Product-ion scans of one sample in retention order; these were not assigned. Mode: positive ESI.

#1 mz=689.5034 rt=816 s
mz  rel. int.
118.120  12
287.236  13
316.152  10
348.202  13
406.856  12
427.267  10
445.303  8
465.245  26
467.256  19
521.307  15
577.378  33
577.486  9
578.376  17
579.381  36
580.388  18
587.503  9
633.588  11
671.627  16
685.417  9
685.542  18
686.417  8
686.498  15
686.545  15
686.604  13
687.511  42
689.497  100

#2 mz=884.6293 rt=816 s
mz  rel. int.
105.068  17
118.122  26
122.096  94
206.099  25
217.102  31
256.168  27
283.138  28
302.174  45
318.165  27
328.158  51
329.158  19
331.157  22
356.147  35
374.158  100
375.164  42
392.166  34
545.253  26
548.278  23
660.328  26
770.453  19
772.432  17
772.495  45
824.607  41
825.603  32
880.481  26
881.588  24
882.656  30
882.713  30

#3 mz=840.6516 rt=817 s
mz  rel. int.
171.126  17
187.077  13
189.089  34
206.090  19
207.103  48
217.101  11
235.099  12
242.171  15
243.159  18
261.079  35
279.085  100
288.116  18
297.095  51
373.215  17
409.228  17
561.333  16
562.343  27
565.246  18
673.461  17
674.447  13
730.534  23
733.485  31
734.489  32
784.577  21
785.592  43
786.586  19
837.551  16
838.567  20

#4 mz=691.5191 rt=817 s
mz  rel. int.
122.091  5
189.090  3
219.068  4
353.130  3
393.181  4
449.254  3
465.249  3
466.240  3
467.262  8
468.261  4
577.370  6
578.384  4
579.380  19
579.448  3
580.388  7
581.376  2
673.604  3
688.458  3
688.517  4
688.652  3
689.494  24
689.615  6
691.510  100

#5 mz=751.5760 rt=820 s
mz  rel. int.
122.097  12
146.115  10
147.118  6
371.657  8
469.303  5
470.310  6
497.302  12
709.371  22
710.525  5
747.522  10
747.577  14
748.556  13
749.506  30
749.643  11
751.569  100

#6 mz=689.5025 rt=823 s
mz  rel. int.
135.123  4
146.115  3
151.076  3
169.057  4
180.095  4
239.050  5
254.234  4
257.101  3
335.117  6
353.115  4
404.252  3
421.260  3
447.231  4
448.237  3
465.246  14
466.254  10
467.255  4
477.676  4
521.325  3
533.389  5
577.375  39
578.376  17
579.386  14
580.396  6
677.859  3
686.556  6
687.580  6
689.496  100

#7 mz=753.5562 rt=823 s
mz  rel. int.
146.120  7
383.327  6
410.399  6
709.394  4
709.538  4
710.375  5
711.395  6
749.526  8
749.594  8
750.582  6
751.570  22
751.651  6
753.547  100

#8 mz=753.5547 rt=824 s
mz  rel. int.
107.080  5
122.095  5
128.109  5
135.121  5
146.117  14
147.114  4
213.169  7
320.254  5
353.267  3
354.280  5
423.277  4
455.329  4
470.321  4
474.422  5
502.455  6
637.445  4
709.046  5
709.391  4
710.378  4
711.383  6
712.386  3
749.598  8
750.541  5
750.588  4
750.808  4
751.573  22
751.673  8
753.551  100

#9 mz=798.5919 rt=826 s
mz  rel. int.
145.919  8
146.117  15
382.234  6
417.231  15
574.327  8
686.467  7
688.468  9
781.628  5
791.342  8
794.534  5
795.608  15
795.667  7
795.799  5
798.589  100

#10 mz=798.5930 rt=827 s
mz  rel. int.
122.095  4
136.113  5
146.116  5
173.151  4
251.174  4
264.272  3
293.134  3
399.228  4
417.253  4
491.277  7
500.256  5
557.335  3
570.461  3
574.329  5
575.344  8
576.323  3
686.459  22
686.525  10
687.472  6
688.469  4
795.462  3
795.575  10
796.482  3
796.530  3
796.587  7
798.583  100

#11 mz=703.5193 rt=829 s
mz  rel. int.
99.085  2
104.998  1
122.100  2
189.161  1
349.129  4
368.137  2
419.231  1
436.359  2
461.261  2
479.257  8
480.261  2
481.267  1
517.316  2
533.373  1
536.324  2
575.202  2
591.384  30
592.388  18
593.383  6
594.389  2
605.556  2
645.495  2
690.461  2
700.549  2
700.667  1
701.337  2
701.537  3
703.509  100

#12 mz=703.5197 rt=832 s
mz  rel. int.
335.221  1
349.127  1
367.135  1
405.184  1
461.250  2
462.255  1
479.264  11
480.266  3
517.314  1
591.389  25
592.391  10
593.393  3
700.520  1
701.539  1
703.514  100

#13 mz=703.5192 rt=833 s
mz  rel. int.
286.146  1
322.164  1
367.136  1
391.280  1
405.191  1
423.197  1
461.253  1
462.254  1
462.290  1
479.265  8
480.268  2
481.268  1
517.316  1
535.332  1
591.389  24
592.391  9
593.395  2
647.450  1
701.539  1
703.514  100

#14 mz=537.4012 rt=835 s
mz  rel. int.
236.239  3
252.262  6
264.270  16
265.269  6
282.279  3
417.196  6
502.507  9
520.509  25
521.514  19
522.530  7
534.483  5
537.396  100

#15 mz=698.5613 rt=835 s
mz  rel. int.
146.115  11
181.056  33
191.065  13
207.066  19
209.078  11
235.060  31
253.070  24
254.078  19
309.132  10
327.144  50
349.127  17
384.200  20
418.253  10
439.261  10
440.271  17
479.259  47
481.224  10
495.325  17
517.310  13
551.397  23
591.388  100
592.382  11
679.610  10
683.533  10
696.617  24

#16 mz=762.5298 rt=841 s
mz  rel. int.
100.075  7
101.072  3
102.128  13
146.141  5
327.076  6
383.150  5
439.203  18
440.209  6
495.271  81
496.277  28
497.275  10
551.331  65
552.337  8
553.337  4
607.389  23
608.405  15
609.393  4
663.459  100
663.662  4
664.461  55
665.459  18
666.486  5
725.379  10
726.372  5
759.579  11
760.386  4
760.583  5
762.522  14

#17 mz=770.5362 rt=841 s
mz  rel. int.
106.068  7
107.070  6
108.081  100
109.077  25
113.113  8
439.207  10
495.273  9
496.275  12
551.327  5
607.404  7
608.390  5
663.482  5
664.460  9
709.327  7
710.357  9
725.374  11
726.391  19
727.378  23
728.385  5
729.391  5
768.483  6
768.642  5
768.709  5

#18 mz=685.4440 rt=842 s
mz  rel. int.
497.273  1
683.524  1
685.438  100

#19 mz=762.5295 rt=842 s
mz  rel. int.
100.074  6
100.110  4
101.070  5
102.127  6
363.180  6
439.204  21
440.201  5
487.036  4
495.268  76
496.270  21
497.275  5
551.330  52
552.333  14
553.342  11
607.395  16
608.393  13
647.457  7
663.455  100
664.456  49
665.462  17
666.471  4
725.377  30
726.382  5
727.364  3
759.572  12
760.486  4
760.570  14
762.534  10

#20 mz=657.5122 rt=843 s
mz  rel. int.
198.149  5
231.180  6
439.197  7
495.272  5
531.375  5
561.507  6
653.563  3
654.571  7
655.318  10
655.353  7
655.545  3
655.585  3
657.507  100

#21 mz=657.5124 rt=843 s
mz  rel. int.
383.149  3
439.204  4
495.261  3
590.554  7
591.560  4
625.496  3
655.347  11
655.513  3
657.506  100

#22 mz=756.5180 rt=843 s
mz  rel. int.
94.065  100
95.071  22
148.113  15
182.055  11
253.069  10
383.211  12
495.271  27
517.321  12
535.329  22
551.336  26
647.451  78
648.458  14
663.452  54
664.467  15
685.440  20
686.440  20
752.564  10
753.462  13
753.587  35
753.646  10
754.528  26
756.510  22

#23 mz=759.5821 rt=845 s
mz  rel. int.
94.065  7
100.077  2
101.072  2
102.134  2
205.806  2
405.187  3
439.207  4
495.263  7
495.444  2
496.270  5
497.255  1
504.453  3
535.330  9
536.326  2
551.332  6
552.336  3
607.392  5
608.405  2
647.454  14
648.456  3
649.462  4
663.457  27
664.456  10
756.544  1
756.613  1
757.405  2
757.517  2
759.579  100

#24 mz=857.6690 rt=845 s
mz  rel. int.
122.095  4
193.098  8
193.167  6
196.171  5
198.132  16
199.123  8
200.137  6
262.190  5
419.275  7
425.262  8
518.275  5
591.446  7
592.448  11
630.492  5
663.457  7
685.437  9
742.534  15
743.527  4
744.500  6
854.649  53
855.658  48
857.669  100

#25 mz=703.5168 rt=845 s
mz  rel. int.
122.097  7
179.115  8
263.140  9
285.239  8
322.165  14
479.259  11
495.265  9
537.405  6
591.391  16
592.389  10
634.576  7
648.439  6
661.519  7
663.442  8
699.522  8
701.229  7
701.400  24
701.541  21
701.698  6
703.517  100

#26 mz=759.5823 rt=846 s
mz  rel. int.
94.064  2
100.075  1
101.069  1
146.117  1
293.068  1
391.273  1
405.188  2
423.201  3
495.267  3
496.267  1
517.320  2
535.325  9
536.330  2
537.335  1
551.329  2
552.334  1
590.545  1
607.397  1
647.453  30
648.456  12
649.463  2
650.466  1
663.455  3
756.586  1
757.561  1
757.615  1
757.652  1
759.579  100

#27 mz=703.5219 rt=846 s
mz  rel. int.
276.168  7
327.088  9
350.180  7
439.202  5
479.276  7
495.261  9
591.388  34
592.383  10
605.586  6
607.389  6
663.472  8
700.579  8
701.401  30
701.537  48
703.515  100

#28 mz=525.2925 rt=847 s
mz  rel. int.
522.599  14
523.269  19
523.344  5
523.606  11
525.288  100

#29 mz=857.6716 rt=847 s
mz  rel. int.
118.122  8
122.096  11
123.100  3
146.121  6
195.094  3
201.072  5
217.105  3
265.110  4
307.180  3
321.232  4
425.266  4
503.247  4
552.340  4
581.231  3
591.440  11
592.446  5
630.397  5
631.394  3
643.469  6
731.558  4
742.520  6
743.524  6
744.529  4
799.585  4
853.895  3
854.643  63
855.652  49
857.666  100

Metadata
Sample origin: Cyanobacteria
Acquired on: maXis
Preparation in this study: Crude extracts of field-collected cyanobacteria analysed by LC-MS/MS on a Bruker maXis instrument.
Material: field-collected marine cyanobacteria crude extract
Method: maXis LC-MS/MS
Data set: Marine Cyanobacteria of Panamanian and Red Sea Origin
